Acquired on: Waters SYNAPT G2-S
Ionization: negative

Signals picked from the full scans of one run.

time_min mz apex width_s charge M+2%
5.45 122.0322 1.1e2 23 - -
5.45 292.9262 9.8e1 9 - -
5.47 136.9222 2.5e2 18 - -
5.47 378.9121 1.5e2 9 - -
5.47 400.8495 1.0e2 5 - -
5.48 182.9077 1.5e2 9 - -
5.48 427.8542 1.1e2 13 - -
5.48 167.0320 9.2e1 15 - -
5.50 208.9883 1.9e2 10 - -
5.50 102.9567 1.3e2 23 - -
5.50 459.8138 1.1e2 16 - -
5.50 247.8573 9.3e1 16 - -
5.50 365.8860 8.8e1 12 - -
5.52 232.9193 2.6e2 11 - -
5.52 343.9152 1.6e2 8 - -
5.52 154.8969 6.5e1 9 - -
5.52 326.8366 6.4e1 12 - -
5.54 166.9228 1.6e2 33 - -
5.54 340.8673 1.5e2 10 - -
5.54 292.9224 1.5e2 5 - -
5.54 306.8640 8.5e1 10 - -
5.54 144.9440 6.7e1 6 - -
5.55 359.8703 1.3e2 23 - -
5.55 136.9390 1.2e2 8 - -
5.55 305.9646 8.9e1 9 - -
5.55 232.8725 8.6e1 8 - -
5.55 379.8542 8.5e1 9 - -
5.57 245.8692 1.1e2 7 - -
5.57 274.8240 1.1e2 8 - -
5.57 135.9147 9.6e1 16 - -
5.59 322.9080 1.7e2 9 - -
5.59 150.9167 1.3e2 7 - -
5.59 342.9422 1.3e2 12 - -
5.59 356.8294 1.2e2 18 - -
5.59 371.8398 9.5e1 6 - -
5.59 284.9303 8.3e1 8 - -
5.60 254.9260 1.6e2 9 - -
5.60 520.8461 1.4e2 54 - -
5.60 392.8460 1.1e2 10 - -
5.60 318.8829 8.4e1 8 - -
5.62 317.8778 2.3e2 33 - -
5.62 176.8991 1.6e2 18 - -
5.62 372.8958 1.4e2 5 - -
5.62 276.9996 1.4e2 8 - -
5.62 215.0015 1.4e2 19 - -
5.62 320.8835 1.2e2 22 - -
5.64 200.8801 2.3e2 10 - -
5.64 272.8812 1.6e2 14 - -
5.64 292.9241 1.5e2 5 - -
5.64 154.9470 1.5e2 10 - -
5.64 460.8339 1.2e2 12 - -
5.64 276.9496 9.4e1 9 - -
5.66 248.9094 2.6e2 19 - -
5.66 452.8592 2.5e2 8 - -
5.66 397.8569 1.4e2 16 - -
5.66 582.8183 7.8e1 8 - -
5.67 162.9557 1.7e2 9 - -
5.67 180.9224 1.5e2 19 - -
5.67 297.9038 6.8e1 8 - -
5.69 180.9728 2.3e2 16 - -
5.69 225.8665 2.0e2 12 - -
5.69 259.9937 1.6e2 37 - -
5.69 263.8391 1.2e2 6 - -
5.69 187.8813 1.0e2 11 - -
5.69 294.8819 1.0e2 8 - -
5.69 176.9608 9.3e1 7 - -
5.69 131.8955 8.3e1 8 - -
5.71 247.8928 2.2e2 5 - -
5.71 588.8368 1.3e2 15 - -
5.71 322.8538 1.3e2 18 - -
5.71 244.8770 1.0e2 16 - -
5.71 278.9142 9.0e1 10 - -
5.72 218.8652 2.0e2 8 - -
5.72 238.8796 1.7e2 7 - -
5.72 428.8902 1.1e2 20 - -
5.72 465.7877 1.1e2 9 - -
5.72 359.8689 9.8e1 21 - -
5.72 196.8870 9.3e1 14 - -
5.74 289.9340 1.8e2 6 - -
5.74 228.9787 1.8e2 11 - -
5.74 444.8626 1.4e2 11 - -
5.74 232.9136 1.3e2 24 - -
5.74 512.8487 1.3e2 9 - -
5.74 213.8867 9.9e1 25 - -
5.77 440.8869 2.4e2 9 - -
5.77 219.8435 2.0e2 11 - -
5.77 313.8452 1.4e2 21 - -
5.77 262.8709 8.9e1 6 - -
5.77 252.8933 7.9e1 13 - -
5.77 206.9721 6.9e1 13 - -
5.79 152.8942 2.3e2 10 - -
5.79 368.8950 1.3e2 9 - -
5.79 146.9371 9.0e1 7 - -
5.79 166.8662 6.8e1 7 - -
5.80 343.9153 2.6e2 7 - -
5.80 182.9088 2.0e2 12 - -
5.80 342.9433 1.3e2 13 - -
5.80 407.8474 1.2e2 21 - -
5.80 209.9602 9.9e1 8 - -
5.80 576.8574 6.0e1 17 - -
5.82 245.8750 1.6e2 14 - -
5.82 345.8172 1.4e2 21 - -
5.82 316.9465 9.6e1 10 - -
5.82 154.8974 7.4e1 6 - -
5.84 241.8815 1.9e2 8 - -
5.84 246.9910 1.8e2 22 - -
5.84 238.8688 1.7e2 12 - -
5.84 356.8279 1.5e2 9 - -
5.84 190.9278 1.3e2 11 - -
5.84 172.9764 1.3e2 13 - -
5.84 423.8137 1.0e2 15 - -
5.86 268.8673 2.1e2 13 - -
5.86 349.8509 1.4e2 6 - -
5.86 420.8433 6.8e1 8 - -
5.87 164.9342 2.2e2 6 - -
5.87 178.9776 1.7e2 11 - -
5.87 296.9661 1.4e2 10 - -
5.87 202.9811 1.3e2 12 - -
5.87 300.9059 1.2e2 8 - -
5.87 186.8745 1.0e2 9 - -
5.87 305.9174 1.0e2 5 - -
5.89 322.9036 2.6e2 10 - -
5.89 216.9064 1.7e2 12 - -
5.89 248.9108 1.6e2 9 - -
5.89 306.8598 1.4e2 12 - -
5.89 297.8988 9.8e1 7 - -
5.89 352.8498 9.1e1 5 - -
5.89 247.8373 8.2e1 8 - -
5.91 397.8570 2.5e2 16 - -
5.91 294.8837 1.8e2 18 - -
5.91 203.9042 1.6e2 9 - -
5.91 508.8769 1.4e2 7 - -
5.91 434.8617 1.2e2 9 - -
5.91 336.8536 9.5e1 9 - -
5.92 175.9589 2.4e2 11 - -
5.92 446.8452 1.8e2 5 - -
5.92 324.8623 1.5e2 15 - -
5.92 187.8803 1.3e2 16 - -
5.92 134.9581 1.1e2 12 - -
5.92 390.8869 1.0e2 16 - -
5.94 102.9483 1.1e2 23 - -
5.94 155.9502 1.0e2 12 - -
5.94 390.8261 9.4e1 10 - -
5.94 430.8633 7.6e1 6 - -
5.94 276.8978 6.9e1 11 - -
5.96 232.9220 2.4e2 22 - -
5.96 122.0324 2.4e2 19 - -
5.96 201.9857 1.8e2 7 - -
5.96 265.8293 1.5e2 10 - -
5.96 148.9001 1.2e2 23 - -
5.96 156.9545 1.1e2 7 - -
5.96 360.9124 1.1e2 20 - -
5.98 218.8655 1.7e2 17 - -
5.98 225.8675 1.6e2 8 - -
5.98 427.8577 1.4e2 18 - -
5.98 226.9659 1.3e2 23 - -
5.98 206.9752 1.1e2 10 - -
5.98 221.8405 9.7e1 10 - -
5.98 308.8913 9.1e1 10 - -
5.98 159.9788 6.8e1 6 - -
5.99 322.8457 2.4e2 16 - -
5.99 381.8350 1.6e2 12 - -
5.99 428.8844 1.2e2 4 - -
5.99 371.8338 1.1e2 11 - -
5.99 190.9284 1.0e2 7 - -
6.01 248.9586 1.8e2 15 - -
6.01 407.8490 1.3e2 15 - -
6.01 349.8494 1.2e2 10 - -
6.01 287.8891 8.8e1 7 - -
6.01 459.8024 7.5e1 8 - -
6.03 229.8733 1.6e2 17 - -
6.03 202.9807 1.6e2 7 - -
6.03 424.8161 1.5e2 20 - -
6.03 321.8594 1.4e2 9 - -
6.03 444.8655 1.4e2 8 - -
6.03 252.8917 7.9e1 11 - -
6.03 154.9457 7.1e1 17 - -
6.04 247.8934 1.4e2 21 - -
6.04 446.9023 1.2e2 14 - -
6.04 536.8234 1.1e2 9 - -
6.06 167.9175 2.5e2 13 - -
6.06 446.8449 2.4e2 6 - -
6.06 508.8694 1.2e2 10 - -
6.06 356.8249 8.0e1 8 - -
6.08 244.8828 2.0e2 13 - -
6.08 240.8697 2.0e2 22 - -
6.08 232.9273 1.9e2 8 - -
6.08 313.8451 1.5e2 17 - -
6.08 215.0008 1.3e2 15 - -
6.08 305.9159 1.2e2 11 - -
6.08 278.8527 1.0e2 13 - -
6.08 263.8860 9.0e1 11 - -
6.11 235.9250 2.6e2 13 - -
6.11 201.9899 2.1e2 11 - -
6.11 120.9371 2.0e2 34 - -
6.11 230.9956 1.8e2 5 - -
6.11 260.8774 1.4e2 12 - -
6.11 278.9122 1.3e2 25 - -
6.11 117.9285 1.1e2 52 - -
6.14 184.9493 2.4e2 8 - -
6.14 245.8957 1.9e2 6 - -
6.14 446.8335 8.2e1 8 - -
6.16 120.9442 1.4e2 10 - -
6.16 176.9593 1.4e2 22 - -
6.16 226.8760 1.3e2 5 - -
6.16 240.9079 8.6e1 11 - -
6.16 352.8538 7.4e1 14 - -
6.18 207.9300 1.4e2 12 - -
6.18 245.8916 1.4e2 8 - -
6.18 401.8304 1.2e2 17 - -
6.18 231.8707 8.0e1 7 - -
6.19 259.9922 2.1e2 7 - -
6.21 145.9312 2.6e2 10 - -
6.21 114.9892 1.8e2 9 - -
6.21 329.8695 1.7e2 22 - -
6.21 177.9029 1.3e2 7 - -
6.23 229.8719 1.7e2 19 - -
6.23 430.8642 7.6e1 8 - -
6.24 224.9383 2.6e2 27 - -
6.24 340.8655 1.3e2 44 - -
6.24 284.9297 1.2e2 7 - -
6.24 243.9462 7.6e1 7 - -
6.24 475.8289 7.2e1 6 - -
6.26 211.9067 1.9e2 17 - -
6.26 208.9572 1.9e2 14 - -
6.26 305.9141 1.1e2 14 - -
6.28 368.8906 1.0e2 7 - -
6.28 280.8377 1.0e2 9 - -
6.28 300.9063 9.7e1 18 - -
6.28 158.9340 8.9e1 6 - -
6.30 162.9546 1.9e2 10 - -
6.30 341.8657 9.8e1 17 - -
6.30 261.8486 9.4e1 7 - -
6.31 232.9192 1.9e2 8 - -
6.31 372.8982 1.9e2 21 - -
6.31 514.8307 1.3e2 29 - -
6.31 330.8793 1.2e2 6 - -
6.31 365.8853 1.2e2 48 - -
6.31 322.8545 1.2e2 25 - -
6.31 248.9570 1.0e2 7 - -
6.33 167.9169 2.7e2 14 - -
6.33 324.8587 1.8e2 9 - -
6.33 245.8721 1.8e2 13 - -
6.33 216.9078 1.7e2 12 - -
6.33 294.8801 1.4e2 12 - -
6.33 148.8989 1.3e2 13 - -
6.33 114.9870 1.2e2 6 - -
6.33 428.8845 9.7e1 8 - -
6.33 166.9109 7.6e1 5 - -
6.35 245.8949 2.6e2 19 - -
6.35 268.8659 2.0e2 14 - -
6.35 201.9884 1.3e2 5 - -
6.35 391.8233 9.2e1 20 - -
6.36 187.8795 1.3e2 9 - -
6.36 435.8559 8.1e1 11 - -
6.38 520.8406 1.9e2 15 - -
6.38 240.9054 1.8e2 7 - -
6.38 232.9134 1.4e2 12 - -
6.38 226.9643 1.3e2 26 - -
6.38 228.9798 1.3e2 10 - -
6.38 191.0200 1.2e2 14 - -
6.38 306.9164 1.0e2 14 - -
6.38 111.0085 9.4e1 10 - -
6.38 390.8821 8.6e1 8 - -
6.40 235.9265 2.1e2 8 - -
6.40 260.8821 1.5e2 13 - -
6.40 349.8529 1.5e2 17 - -
6.40 172.9760 1.3e2 14 - -
6.40 177.9024 1.3e2 9 - -
6.40 230.9948 1.2e2 13 - -
6.42 316.9461 1.4e2 32 - -
6.42 376.8767 1.3e2 21 - -
6.42 265.8268 8.5e1 5 - -
6.42 201.8778 8.2e1 5 - -
6.42 148.9558 7.6e1 8 - -
6.44 206.9714 2.1e2 16 - -
6.44 248.9609 1.2e2 15 - -
6.44 190.9283 7.6e1 9 - -
6.44 392.8463 7.2e1 16 - -
6.44 352.8514 7.1e1 8 - -
6.44 250.8922 7.0e1 11 - -
6.46 294.8878 1.7e2 8 - -
6.46 182.9530 1.5e2 11 - -
6.46 292.9258 1.4e2 22 - -
6.46 342.9442 1.1e2 12 - -
6.46 272.8793 1.0e2 14 - -
6.48 440.8917 1.5e2 7 - -
6.48 290.8831 1.3e2 8 - -
6.48 368.8931 8.9e1 9 - -
6.48 329.8719 8.9e1 6 - -
6.48 188.9249 7.0e1 9 - -
6.48 160.9761 6.5e1 12 - -
6.50 407.8506 2.2e2 9 - -
6.50 148.8999 1.2e2 15 - -
6.51 294.8820 1.9e2 7 - -
6.51 345.8168 1.1e2 5 - -
6.51 254.9292 1.1e2 7 - -
6.51 400.8489 1.1e2 12 - -
6.51 280.8559 8.8e1 8 - -
6.53 290.9353 1.5e2 8 - -
6.53 343.9136 1.4e2 24 - -
6.53 218.8674 1.3e2 8 - -
6.53 154.9472 1.2e2 10 - -
6.53 385.8713 1.0e2 18 - -
6.53 245.8768 9.5e1 12 - -
6.53 275.9049 9.3e1 9 - -
6.55 310.8703 2.7e2 35 - -
6.55 317.8795 2.4e2 20 - -
6.55 452.8588 2.3e2 22 - -
6.55 520.8496 1.7e2 7 - -
6.55 423.8107 1.0e2 18 - -
6.55 313.8450 1.0e2 10 - -
6.56 278.9147 1.9e2 17 - -
6.56 247.8935 1.5e2 32 - -
6.56 459.8299 1.5e2 15 - -
6.58 446.9038 1.9e2 17 - -
6.58 322.8430 1.4e2 22 - -
6.62 248.9579 2.0e2 10 - -
6.62 156.8945 9.7e1 9 - -
6.62 250.8957 9.4e1 6 - -
6.62 292.9106 9.1e1 15 - -
6.63 381.8352 1.5e2 19 - -
6.63 370.8892 1.4e2 13 - -
6.63 151.8865 1.4e2 14 - -
6.63 401.8311 1.1e2 17 - -
6.65 149.0242 1.4e2 19 - -
6.65 290.8839 1.0e2 7 - -
6.67 452.8623 2.0e2 24 - -
6.67 215.0010 1.5e2 19 - -
6.67 178.9773 1.2e2 35 - -
6.67 324.8654 1.1e2 7 - -
6.67 136.9389 9.6e1 16 - -
6.67 186.9402 7.8e1 9 - -
6.68 260.8730 2.3e2 17 - -
6.68 391.8399 1.4e2 22 - -
6.68 230.9572 1.1e2 13 - -
6.68 238.9300 1.0e2 12 - -
6.68 277.0028 8.7e1 14 - -
6.70 323.8542 2.5e2 6 - -
6.70 206.8970 1.2e2 11 - -
6.70 289.9361 1.2e2 61 - -
6.70 356.8305 1.2e2 17 - -
6.72 167.9179 2.6e2 21 - -
6.72 260.8798 2.5e2 9 - -
6.72 261.8454 2.3e2 47 - -
6.72 146.9393 1.9e2 4 - -
6.72 232.9180 1.8e2 12 - -
6.72 329.8720 1.7e2 10 - -
6.74 321.8569 2.6e2 7 - -
6.74 268.8695 2.0e2 10 - -
6.74 248.9616 1.9e2 9 - -
6.74 308.8885 1.4e2 11 - -
6.74 508.8737 1.3e2 55 - -
6.74 434.8736 1.2e2 10 - -
6.75 290.9331 1.3e2 11 - -
6.75 245.8980 1.1e2 5 - -
6.78 343.9141 2.0e2 37 - -
6.78 148.9000 9.9e1 11 - -
6.78 238.8804 7.8e1 10 - -
6.78 204.0278 7.4e1 12 - -
6.80 323.8571 1.9e2 7 - -
6.80 230.9964 1.4e2 13 - -
6.82 260.8736 2.0e2 11 - -
6.82 446.8435 1.7e2 18 - -
6.82 226.9646 1.5e2 17 - -
6.82 228.9810 1.4e2 15 - -
6.82 332.8608 1.3e2 12 - -
6.82 458.8761 1.1e2 11 - -
6.82 240.8691 1.1e2 17 - -
6.83 235.9260 2.3e2 14 - -
6.83 520.8485 1.4e2 28 - -
6.83 297.9005 1.0e2 8 - -
6.83 155.9521 7.2e1 7 - -
6.85 164.9352 1.9e2 13 - -
6.85 397.8600 1.5e2 24 - -
6.85 460.8359 1.0e2 5 - -
6.87 227.8833 1.5e2 15 - -
6.87 296.8816 1.0e2 10 - -
6.87 219.8437 1.0e2 16 - -
6.87 308.9049 8.2e1 8 - -
6.88 265.8291 1.8e2 13 - -
6.88 321.8536 1.3e2 11 - -
6.88 176.9520 9.1e1 6 - -
6.90 172.8844 1.9e2 8 - -
6.90 272.8823 1.6e2 31 - -
6.90 232.8764 1.6e2 12 - -
6.90 156.9553 1.5e2 27 - -
6.90 259.9941 1.4e2 23 - -
6.90 218.8663 1.1e2 15 - -
6.90 401.8360 9.6e1 13 - -
6.92 384.8771 1.4e2 7 - -
6.92 172.9762 1.3e2 10 - -
6.92 514.8324 1.2e2 22 - -
6.92 559.7879 1.0e2 11 - -
6.94 118.9661 2.5e2 9 - -
6.94 203.9037 1.0e2 38 - -
6.94 512.8507 9.4e1 11 - -
6.94 216.9450 8.9e1 9 - -
6.95 201.9887 2.0e2 31 - -
6.95 378.8573 1.9e2 7 - -
